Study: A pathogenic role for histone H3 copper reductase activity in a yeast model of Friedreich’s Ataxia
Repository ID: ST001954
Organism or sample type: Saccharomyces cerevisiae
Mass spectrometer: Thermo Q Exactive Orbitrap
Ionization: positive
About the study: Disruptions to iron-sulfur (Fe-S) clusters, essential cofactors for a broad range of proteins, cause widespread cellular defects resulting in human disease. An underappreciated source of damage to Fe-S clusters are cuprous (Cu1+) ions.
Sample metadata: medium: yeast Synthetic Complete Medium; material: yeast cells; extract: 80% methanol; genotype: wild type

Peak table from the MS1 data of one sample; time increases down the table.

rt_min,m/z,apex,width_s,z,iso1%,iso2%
6.50,415.1826,9.9e4,37,-,-,-
6.50,283.2487,9.6e4,23,-,-,-
6.50,407.1104,8.8e4,12,-,-,-
6.50,257.1492,8.4e4,40,-,-,-
6.50,228.1704,6.6e4,12,-,-,-
6.50,199.2125,6.0e4,23,-,-,-
6.55,450.2553,1.2e6,26,1,23,-
6.55,194.0845,4.7e5,57,-,-,-
6.55,269.1128,4.4e5,17,-,-,-
6.55,372.1330,4.2e5,15,-,-,-
6.55,210.0794,3.1e5,12,-,-,-
6.55,315.2023,2.9e5,15,-,-,-
6.55,301.1501,2.5e5,29,-,-,-
6.55,158.1050,2.3e5,15,-,-,-
6.55,449.2713,2.3e5,15,-,-,-
6.55,345.2129,2.1e5,15,-,-,-
6.55,376.1455,2.1e5,17,-,-,-
6.55,72.0812,1.7e5,17,-,-,-
6.55,263.0695,1.7e5,15,-,-,-
6.55,278.1343,1.6e5,20,-,-,-
6.55,434.2967,1.6e5,26,-,-,-
6.55,307.0953,1.6e5,17,-,-,-
6.55,215.6240,1.5e5,20,-,-,-
6.55,158.1539,1.5e5,26,-,-,-
6.55,479.2819,1.5e5,11,-,-,-
6.55,378.1324,1.4e5,52,-,-,-
6.55,206.1022,1.4e5,26,-,-,-
6.55,456.2331,1.3e5,17,-,-,-
6.55,283.1749,1.3e5,46,-,-,-
6.55,129.0660,9.3e4,23,-,-,-
6.55,398.1296,8.7e4,14,-,-,-
6.60,422.2491,7.1e5,23,1,18,-
6.60,277.0895,6.9e5,20,-,-,-
6.60,203.1389,4.9e5,29,-,-,-
6.60,192.1235,4.7e5,23,2,15,-
6.60,375.1870,2.9e5,40,-,-,-
6.60,484.2397,2.7e5,23,-,-,-
6.60,132.0758,2.7e5,14,-,-,-
6.60,173.1102,1.9e5,12,-,-,-
6.60,334.1604,1.8e5,46,-,-,-
6.60,212.0539,1.5e5,20,-,-,-
6.60,387.1872,1.0e5,23,-,-,-
6.60,346.6579,1.0e5,29,-,-,-
6.60,414.1587,8.0e4,14,-,-,-
6.60,146.1649,6.7e4,11,-,-,-
6.60,282.9964,6.5e4,40,-,-,-
6.65,263.1234,1.3e6,14,1,9,-
6.65,86.0606,9.7e5,17,-,-,-
6.65,383.2395,8.0e5,17,1,17,-
6.65,318.1656,7.7e5,26,1,13,-
6.65,330.1654,4.7e5,26,1,22,-
6.65,115.0392,2.6e5,14,-,-,-
6.65,335.1556,2.5e5,20,-,-,-
6.65,362.1010,1.6e5,32,-,-,-
6.65,432.2379,1.4e5,29,-,-,-
6.65,514.2756,1.1e5,12,-,-,-
6.65,233.1495,9.6e4,14,-,-,-
6.65,155.0814,9.3e4,11,-,-,-
6.65,168.0690,9.1e4,46,-,-,-
6.65,115.0523,8.9e4,11,-,-,-
6.65,515.2803,8.0e4,11,-,-,-
6.70,441.0387,1.2e6,23,1,15,-
6.70,132.0614,8.4e5,14,-,-,-
6.70,215.0811,8.1e5,20,2,16,-
6.70,132.0474,7.4e5,11,-,-,-
6.70,132.1051,6.7e5,11,-,-,-
6.70,445.1815,5.7e5,14,-,-,-
6.70,133.0627,5.5e5,17,-,-,-
6.70,279.1182,5.4e5,17,-,-,-
6.70,361.1711,2.5e5,26,-,-,-
6.70,497.9805,2.4e5,60,2,35,-
6.70,212.0865,2.3e5,29,-,-,-
6.70,416.2494,1.7e5,20,-,-,-
6.70,114.0414,1.6e5,12,-,-,-
6.70,212.1364,1.5e5,35,-,-,-
6.70,226.0794,1.5e5,29,-,-,-
6.70,114.0877,1.4e5,12,-,-,-
6.70,434.1864,1.3e5,14,-,-,-
6.70,222.6317,1.0e5,14,-,-,-
6.70,432.2562,9.8e4,26,-,-,-
6.70,271.1161,9.5e4,14,-,-,-
6.70,433.1850,9.1e4,20,-,-,-
6.74,306.1590,6.7e5,17,-,-,-
6.74,237.6369,3.5e5,17,-,-,-
6.74,361.2187,3.2e5,14,-,-,-
6.74,132.0241,3.2e5,17,-,-,-
6.74,474.2676,2.7e5,23,-,-,-
6.74,304.1321,2.1e5,23,-,-,-
6.74,376.2177,1.9e5,17,-,-,-
6.74,233.0588,1.9e5,11,-,-,-
6.74,149.1284,1.7e5,11,-,-,-
6.74,329.1927,1.6e5,11,-,-,-
6.74,467.2249,1.6e5,26,-,-,-
6.74,297.1165,1.6e5,14,-,-,-
6.74,440.2610,1.5e5,26,-,-,-
6.74,283.1056,1.4e5,40,-,-,-
6.74,461.2708,1.1e5,17,-,-,-
6.74,360.1394,9.8e4,11,-,-,-
6.79,346.1716,1.4e6,14,1,14,-
6.79,204.0866,1.2e6,17,-,-,-
6.79,163.0712,7.2e5,20,-,-,-
6.79,279.1006,6.8e5,17,-,-,-
6.79,402.1437,6.6e5,32,1,20,-
6.79,288.1663,6.1e5,20,-,-,-
6.79,222.0970,5.0e5,14,-,-,-
6.79,165.1002,4.6e5,14,-,-,-
6.79,277.0844,4.4e5,12,-,-,-
6.79,214.1297,3.8e5,17,-,-,-
6.79,159.0763,3.6e5,17,-,-,-
6.79,314.1437,3.5e5,14,-,-,-
6.79,136.0425,3.3e5,52,-,-,-
6.79,446.2602,3.3e5,20,-,-,-
6.79,260.1239,3.1e5,20,-,-,-
6.79,300.1299,3.0e5,20,-,-,-
6.79,254.0691,2.5e5,14,-,-,-
6.79,213.0944,2.2e5,26,-,-,-
6.79,148.5949,2.0e5,17,-,-,-
6.79,384.1873,1.9e5,23,-,-,-
6.79,256.0900,1.8e5,20,-,-,-
6.79,404.2498,1.8e5,32,-,-,-
6.79,294.1551,1.7e5,14,-,-,-
6.79,303.7526,1.2e5,32,-,-,-
6.79,411.2458,1.1e5,29,-,-,-
6.79,423.1965,1.1e5,20,-,-,-
6.79,234.6373,1.0e5,14,-,-,-
6.79,405.1796,1.0e5,11,-,-,-
6.79,460.2510,7.6e4,17,-,-,-
6.79,246.0967,6.6e4,12,-,-,-
6.84,204.0978,1.5e6,49,1,9,-
6.84,124.0869,1.0e6,69,-,-,-
6.84,235.6395,1.0e6,20,2,22,-
6.84,134.0810,9.1e5,17,-,-,-
6.84,234.0768,7.3e5,17,-,-,-
6.84,200.1128,7.2e5,14,-,-,-
6.84,264.1076,5.5e5,17,-,-,-
6.84,334.1392,5.3e5,17,1,24,-
6.84,289.0484,4.1e5,17,-,-,-
6.84,216.1051,3.6e5,20,-,-,-
6.84,810.1321,3.2e5,17,-,-,-
6.84,165.0757,3.2e5,14,-,-,-
6.84,209.1264,2.7e5,20,-,-,-
6.84,307.0588,2.5e5,17,-,-,-
6.84,354.1688,2.4e5,12,-,-,-
6.84,88.0762,2.0e5,23,-,-,-
6.84,147.0651,2.0e5,14,-,-,-
6.84,212.1286,2.0e5,40,-,-,-
6.84,291.1294,1.8e5,20,-,-,-
6.84,221.0421,1.6e5,14,-,-,-
6.84,221.6364,1.6e5,12,-,-,-
6.84,194.0480,1.6e5,12,-,-,-
6.84,387.1467,1.5e5,12,-,-,-
6.84,171.0762,1.4e5,14,-,-,-
6.84,187.0712,1.4e5,17,-,-,-
6.84,420.1799,1.3e5,32,-,-,-
6.84,242.1368,1.3e5,14,-,-,-
6.84,129.0548,1.2e5,11,-,-,-
6.84,202.1912,1.1e5,12,-,-,-
6.84,186.0873,1.0e5,14,-,-,-
6.84,139.0978,7.8e4,23,-,-,-
6.89,180.0865,1.0e6,23,-,-,-
6.89,441.1544,8.4e5,17,-,-,-
6.89,173.0919,7.7e5,20,-,-,-
6.89,260.1602,6.9e5,17,-,-,-
6.89,323.0868,6.5e5,17,-,-,-
6.89,370.1716,4.6e5,17,-,-,-
6.89,470.2717,4.2e5,23,-,-,-
6.89,304.1498,4.2e5,23,-,-,-
6.89,218.0422,3.9e5,12,-,-,-
6.89,212.0642,3.6e5,14,-,-,-
6.89,291.1658,3.4e5,20,-,-,-
6.89,333.2126,3.2e5,17,-,-,-
6.89,257.1239,3.2e5,20,-,-,-
6.89,186.1236,2.9e5,17,-,-,-
6.89,543.1626,2.9e5,9,-,-,-
6.89,345.2236,2.8e5,17,-,-,-
6.89,283.1384,2.7e5,23,-,-,-
6.89,212.1764,2.1e5,32,-,-,-
6.89,250.0740,1.8e5,12,-,-,-
6.89,269.1605,1.6e5,29,-,-,-
6.89,212.0813,1.4e5,32,-,-,-
6.89,379.1706,1.4e5,12,-,-,-
6.89,266.1494,1.4e5,12,-,-,-
6.89,423.1822,1.4e5,17,-,-,-
6.89,173.1032,1.4e5,20,-,-,-
6.89,343.2082,1.3e5,14,-,-,-
6.89,220.6343,1.3e5,17,-,-,-
6.89,387.0879,1.2e5,14,-,-,-
6.89,84.0440,1.1e5,12,-,-,-
6.89,272.0985,9.3e4,12,-,-,-
6.94,220.0479,1.3e6,12,-,-,-
6.94,120.0463,1.2e6,9,-,-,-
6.94,375.1503,1.1e6,14,-,-,-
6.94,261.1189,1.0e6,14,-,-,-
6.94,110.0716,9.8e5,17,-,-,-
6.94,417.2449,8.1e5,26,1,24,-
6.94,205.1182,7.8e5,14,-,-,-
6.94,318.1766,7.1e5,23,-,-,-
6.94,263.1597,6.8e5,14,-,-,-
6.94,388.2295,6.8e5,14,-,-,-
6.94,402.2338,6.4e5,20,-,-,-
